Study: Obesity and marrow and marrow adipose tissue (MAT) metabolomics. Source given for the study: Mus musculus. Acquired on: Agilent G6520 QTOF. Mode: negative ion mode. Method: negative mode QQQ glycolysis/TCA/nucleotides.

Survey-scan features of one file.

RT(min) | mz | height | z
29.08 | 209.067 | 1.2e3 | -
29.08 | 445.231 | 9.9e2 | -
29.08 | 543.297 | 8.1e2 | -
29.08 | 348.095 | 7.6e2 | -
29.10 | 331.107 | 1.5e3 | -
29.10 | 449.296 | 1.0e3 | -
29.10 | 221.845 | 8.8e2 | -
29.10 | 329.931 | 8.4e2 | -
29.12 | 331.923 | 8.2e2 | -
29.13 | 280.987 | 1.6e3 | -
29.13 | 699.362 | 9.2e2 | -
29.13 | 193.055 | 7.8e2 | -
29.15 | 673.349 | 1.1e3 | -
29.15 | 527.281 | 9.8e2 | -
29.15 | 358.160 | 8.1e2 | -
29.15 | 434.298 | 7.6e2 | -
29.17 | 250.986 | 1.7e3 | -
29.17 | 474.250 | 9.5e2 | -
29.17 | 729.358 | 8.9e2 | -
29.18 | 446.241 | 1.2e3 | -
29.18 | 281.252 | 1.0e3 | -
29.18 | 291.102 | 9.8e2 | -
29.18 | 329.927 | 9.0e2 | -
29.18 | 477.266 | 8.4e2 | -
29.20 | 174.059 | 8.8e2 | -
29.20 | 293.891 | 8.6e2 | -
29.20 | 348.881 | 8.2e2 | -
29.20 | 136.892 | 8.0e2 | -
29.21 | 505.277 | 1.3e3 | -
29.21 | 372.139 | 9.7e2 | -
29.21 | 514.290 | 9.1e2 | -
29.21 | 309.106 | 9.0e2 | -
29.23 | 460.237 | 8.1e2 | -
29.23 | 532.315 | 7.9e2 | -
29.23 | 289.102 | 7.6e2 | -
29.25 | 390.131 | 1.1e3 | -
29.26 | 177.041 | 1.1e3 | -
29.26 | 297.030 | 8.4e2 | -
29.28 | 253.020 | 1.5e3 | -
29.28 | 337.902 | 1.5e3 | -
